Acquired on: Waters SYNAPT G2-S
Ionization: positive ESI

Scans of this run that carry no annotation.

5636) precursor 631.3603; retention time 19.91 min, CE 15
(89.0553 42%) (105.0649 85%) (131.0805 35%) (228.1788 99%) (299.1173 51%) (300.7509 45%) (349.9183 34%) (360.0881 55%) (378.8190 44%) (415.7878 76%) (431.9567 100%) (444.0120 48%) (474.3014 54%) (493.3344 30%) (502.3020 43%) (529.5283 79%) (540.2643 29%) (540.3367 51%) (565.5104 39%) (566.1656 37%) (614.3857 37%) (616.5696 30%)

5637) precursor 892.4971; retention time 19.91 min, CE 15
(87.0410 3%) (89.0563 6%) (105.0650 18%) (121.0599 2%) (131.0644 2%) (133.0807 8%) (147.0736 4%) (149.0885 2%) (177.1020 2%) (225.1159 12%) (226.1227 2%) (251.1308 3%) (313.1636 2%) (373.1942 7%) (596.8417 2%) (771.4117 3%) (875.4615 9%) (875.4825 8%) (876.4597 2%) (876.4771 7%) (877.4692 2%) (892.4973 100%)

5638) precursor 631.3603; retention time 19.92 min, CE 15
(77.0364 14%) (79.0499 28%) (89.0566 20%) (105.0640 100%) (105.0676 28%) (107.0415 19%) (121.0605 76%) (227.1932 90%) (228.1904 64%) (296.8258 18%) (373.2153 24%) (485.5673 27%) (534.8605 38%) (570.8297 68%)

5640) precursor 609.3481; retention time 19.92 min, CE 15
(80.9768 74%) (93.0648 50%) (103.0504 44%) (118.0953 46%) (148.0771 45%) (166.7904 43%) (175.0372 54%) (176.0980 100%) (285.0132 53%) (321.9305 72%) (336.9044 81%) (351.2194 58%) (356.0547 48%) (363.0316 45%) (422.7375 42%) (450.3493 42%) (455.9528 70%) (513.2368 42%) (527.8699 48%) (548.8184 65%) (597.7472 61%) (599.4366 47%)

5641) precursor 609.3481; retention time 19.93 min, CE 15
(105.0649 64%) (121.0604 23%) (147.0747 14%) (148.0764 25%) (149.0869 23%) (217.0017 25%) (304.0536 14%) (305.8321 97%) (350.1973 16%) (384.9110 17%) (386.1097 23%) (403.0927 19%) (420.4303 100%) (430.7290 19%) (443.2310 30%) (476.2591 26%) (541.7742 18%) (557.9247 14%) (559.7802 24%) (572.8626 16%) (579.6759 30%) (600.8421 20%)

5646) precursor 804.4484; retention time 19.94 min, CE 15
(65.9986 13%) (105.0654 67%) (149.0875 17%) (210.2593 13%) (225.1178 26%) (231.0402 13%) (275.2214 15%) (375.2744 14%) (438.4502 12%) (459.3844 15%) (462.3426 15%) (464.3852 15%) (620.4733 12%) (699.9327 12%) (731.0316 13%) (747.2411 12%) (762.5007 13%) (769.6128 34%) (769.8171 14%) (787.4297 21%) (787.7531 12%) (804.4491 100%)

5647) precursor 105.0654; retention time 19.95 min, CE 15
(57.4838 100%)

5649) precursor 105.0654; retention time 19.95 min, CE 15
(74.8132 100%)

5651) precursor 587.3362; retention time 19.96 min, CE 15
(103.0490 27%) (105.0633 100%) (145.8739 43%) (169.2166 23%) (173.9893 27%) (192.8744 24%) (197.8716 30%) (204.8104 27%) (225.1180 25%) (296.0294 51%) (324.0198 26%) (338.9325 25%) (349.1854 32%) (366.1641 24%) (390.8912 23%) (396.0369 35%) (401.4312 26%) (413.0765 24%) (419.4873 38%) (478.6904 46%) (551.9911 35%) (566.8985 26%)

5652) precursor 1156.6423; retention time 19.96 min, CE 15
(105.0663 8%) (147.0747 16%) (197.0853 3%) (225.1165 3%) (251.1355 3%) (361.7154 7%) (451.2957 3%) (490.8076 5%) (603.3682 5%) (603.7779 4%) (618.3549 4%) (671.4808 3%) (676.6565 4%) (730.7009 6%) (838.2990 3%) (981.5034 5%) (1023.4676 6%) (1063.6705 4%) (1119.2457 4%) (1139.6265 5%) (1140.6321 4%) (1156.6398 100%)

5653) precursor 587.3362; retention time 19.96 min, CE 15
(80.0530 25%) (89.0559 32%) (104.0548 23%) (105.0631 100%) (106.0693 32%) (117.0661 17%) (123.0671 19%) (124.0743 48%) (135.0766 28%) (147.0728 50%) (197.0822 23%) (269.1418 26%) (272.9686 41%) (273.1433 21%) (310.6690 17%) (331.1653 29%) (337.1410 23%) (373.1984 21%) (462.7229 54%) (488.8091 17%) (523.8672 19%) (546.6995 20%)

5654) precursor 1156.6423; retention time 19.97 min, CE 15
(89.0565 16%) (93.0663 9%) (105.0649 9%) (106.0675 4%) (106.0714 4%) (133.0786 4%) (147.0722 8%) (159.0954 5%) (225.1173 16%) (295.1413 5%) (374.1974 8%) (416.0429 5%) (540.2915 6%) (549.2983 4%) (565.4719 4%) (634.4196 5%) (694.6942 7%) (974.0473 7%) (1054.0447 5%) (1139.6252 8%) (1140.6219 8%) (1156.6449 100%)

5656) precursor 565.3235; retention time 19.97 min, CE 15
(72.8868 19%) (93.0691 18%) (96.9252 16%) (105.0662 100%) (125.8425 17%) (133.0805 21%) (165.9122 16%) (210.9605 27%) (222.0937 17%) (300.2206 23%) (304.0747 17%) (327.3098 18%) (347.4033 25%) (377.2093 20%) (393.7971 23%) (397.0030 20%) (435.1127 27%) (436.6788 17%) (497.5674 22%) (523.9563 21%) (536.8762 18%) (555.4368 26%)

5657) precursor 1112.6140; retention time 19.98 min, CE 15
(89.0562 3%) (105.0648 5%) (133.0836 2%) (135.0868 3%) (147.0746 3%) (148.0754 3%) (191.1007 3%) (225.1134 8%) (226.1199 3%) (251.1313 3%) (327.7641 2%) (360.3000 2%) (369.7423 2%) (373.1955 8%) (403.4261 2%) (805.6080 2%) (900.8468 5%) (937.7222 3%) (991.5302 2%) (1095.5813 13%) (1096.5874 5%) (1112.6144 100%)

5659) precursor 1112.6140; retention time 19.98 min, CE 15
(89.0563 3%) (103.0495 2%) (105.0658 11%) (147.0727 6%) (225.1143 11%) (240.2595 3%) (249.1147 2%) (373.1924 6%) (401.2053 2%) (434.9530 3%) (552.0255 3%) (581.5316 3%) (607.0339 3%) (715.0254 4%) (763.7064 6%) (805.7142 2%) (984.7380 4%) (991.3850 2%) (1095.5748 3%) (1095.6045 3%) (1096.5894 5%) (1112.6199 100%)

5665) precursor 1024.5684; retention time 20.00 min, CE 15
(87.0403 2%) (89.0554 4%) (105.0656 9%) (133.0797 4%) (147.0729 6%) (177.1048 2%) (225.1166 10%) (254.2627 2%) (373.1978 2%) (403.4124 2%) (426.1618 2%) (892.5034 3%) (893.5009 3%) (903.4915 2%) (936.5029 2%) (936.5246 6%) (937.5218 3%) (980.5416 6%) (981.5399 2%) (1007.5486 9%) (1008.5477 7%) (1024.5699 100%)

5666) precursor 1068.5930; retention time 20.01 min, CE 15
(87.0413 2%) (89.0570 4%) (105.0642 7%) (121.0621 3%) (133.0787 3%) (147.0696 2%) (147.0750 5%) (177.1042 4%) (223.1034 3%) (225.1129 4%) (225.1211 8%) (226.1201 3%) (251.1310 2%) (373.2007 3%) (509.5085 3%) (978.4109 4%) (1051.5732 6%) (1051.5961 2%) (1052.5450 3%) (1052.5698 4%) (1053.5814 2%) (1068.5923 100%)

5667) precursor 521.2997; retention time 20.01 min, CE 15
(77.0352 10%) (79.0485 18%) (105.0659 100%) (105.0699 42%) (106.0713 10%) (119.0442 24%) (121.0606 29%) (122.0629 10%) (131.0802 26%) (147.1118 18%) (174.1754 18%) (177.1036 24%) (181.0943 37%) (184.0622 10%) (201.1003 18%) (223.1068 10%) (225.1147 10%) (268.1291 18%) (281.0386 11%) (373.1966 11%) (418.8132 10%) (508.7888 16%)

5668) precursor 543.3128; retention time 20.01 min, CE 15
(105.0666 100%) (106.0674 28%) (106.0714 15%) (119.0406 25%) (119.0816 28%) (121.0586 13%) (145.0941 13%) (149.0887 25%) (153.0620 10%) (225.1125 18%) (242.1056 17%) (261.1740 11%) (265.1503 13%) (269.1431 29%) (330.1768 10%) (336.3123 33%) (373.1958 12%) (432.2570 11%) (477.7118 45%) (491.4180 16%) (502.3687 19%) (523.2204 13%)

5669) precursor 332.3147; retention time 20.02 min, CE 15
(91.0505 27%) (119.0774 7%) (240.2601 44%) (240.7447 4%) (241.2596 5%) (241.2678 8%) (266.7823 3%) (300.1410 3%) (332.3143 100%)

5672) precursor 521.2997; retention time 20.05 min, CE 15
(86.9796 15%) (89.0552 14%) (93.0677 12%) (105.0652 100%) (105.0698 19%) (119.0781 14%) (121.0567 21%) (121.0597 10%) (128.0574 18%) (149.0907 16%) (169.0967 21%) (177.1165 23%) (191.0956 17%) (207.0196 18%) (225.1171 14%) (260.1014 10%) (297.1651 16%) (464.3730 22%)

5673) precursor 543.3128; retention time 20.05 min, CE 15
(69.0314 13%) (73.0617 16%) (77.0336 20%) (87.0415 10%) (89.0574 60%) (91.0509 18%) (103.0478 14%) (105.0652 100%) (105.0724 20%) (106.0647 15%) (107.0426 9%) (121.0578 29%) (133.0765 14%) (149.0880 13%) (177.1020 14%) (223.0990 22%) (225.1159 42%) (226.1226 10%) (239.1363 9%) (269.1422 20%) (373.1976 9%) (456.4305 18%)

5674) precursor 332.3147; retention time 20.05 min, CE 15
(85.0433 3%) (91.0507 22%) (92.0523 5%) (117.0686 8%) (119.0790 6%) (163.0837 5%) (213.0663 3%) (240.2567 65%) (241.2596 14%) (242.2604 3%) (271.1129 9%) (332.3152 100%)

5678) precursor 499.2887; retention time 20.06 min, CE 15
(77.0345 13%) (105.0660 100%) (106.0683 14%) (117.1241 11%) (119.0799 19%) (131.0636 27%) (132.0845 10%) (147.0731 17%) (197.0791 12%) (225.1147 9%) (264.1238 10%) (269.1450 25%) (277.1362 10%) (321.3116 24%) (378.2067 15%) (399.8782 30%) (430.2579 30%) (437.0485 33%) (453.1929 15%) (458.4985 42%) (481.3471 14%) (495.0139 11%)

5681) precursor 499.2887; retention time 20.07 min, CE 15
(69.0308 9%) (77.0359 23%) (78.0393 8%) (88.0434 6%) (103.0522 17%) (105.0654 100%) (106.0672 29%) (107.0441 7%) (119.0795 8%) (120.0502 13%) (131.0780 11%) (147.0704 12%) (147.0782 27%) (165.0631 9%) (183.1057 10%) (219.1112 12%) (222.0939 10%) (269.1421 13%) (347.4298 13%) (426.1430 8%) (437.3506 24%) (486.0826 13%)

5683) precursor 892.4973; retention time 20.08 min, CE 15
(87.0397 3%) (89.0559 12%) (105.0654 19%) (121.0600 4%) (131.0627 2%) (131.0802 3%) (133.0806 4%) (147.0733 7%) (177.1062 2%) (225.1164 22%) (226.1202 3%) (251.1277 3%) (327.1534 3%) (373.1983 5%) (374.2017 2%) (485.2869 2%) (550.7606 2%) (771.4089 3%) (875.4762 13%) (876.4650 3%) (876.4807 3%) (892.4955 100%)

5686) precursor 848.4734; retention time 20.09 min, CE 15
(89.0563 14%) (105.0654 32%) (121.0605 6%) (133.0828 6%) (147.0733 9%) (175.0875 4%) (177.1002 3%) (223.1000 6%) (225.1161 23%) (251.1331 7%) (354.2061 4%) (373.1986 6%) (374.2044 3%) (486.6830 5%) (495.7573 5%) (569.8996 3%) (727.3811 7%) (831.4336 3%) (831.4528 12%) (832.4506 13%) (833.4448 3%) (848.4698 100%)

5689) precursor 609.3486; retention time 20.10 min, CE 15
(105.0653 32%) (232.1709 44%) (257.8363 43%) (338.8683 52%) (347.0062 36%) (430.0997 29%) (449.2047 31%) (452.2256 38%) (455.6849 29%) (470.8200 28%) (482.2182 32%) (495.0739 39%) (501.2402 27%) (507.3200 100%) (517.7737 28%) (536.1827 31%) (538.6503 29%) (539.4821 29%) (549.7261 29%) (563.4461 30%) (569.0352 31%) (597.3649 39%)

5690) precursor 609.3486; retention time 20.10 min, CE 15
(142.1678 65%) (146.1475 32%) (225.1154 55%) (244.8084 83%) (272.7259 33%) (304.0384 39%) (309.1765 36%) (339.1882 44%) (374.2082 35%) (385.1225 32%) (400.8533 100%) (411.9651 35%) (414.4592 61%) (418.0960 41%) (418.3735 53%) (448.5088 39%) (508.4631 36%) (531.1437 39%) (542.9196 45%) (573.0665 40%) (574.3282 64%) (604.3615 56%)

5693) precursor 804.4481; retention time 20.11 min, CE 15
(105.0643 60%) (225.1174 100%) (237.8508 22%) (256.7920 21%) (261.9411 20%) (269.1385 29%) (277.2427 21%) (286.0427 21%) (368.9955 30%) (391.0395 20%) (418.8209 21%) (421.0962 20%) (447.2647 20%) (479.9953 24%) (517.9894 30%) (590.8235 21%) (600.0977 40%) (624.6652 20%) (706.2856 28%) (787.4288 66%) (804.4435 77%) (804.4568 86%)
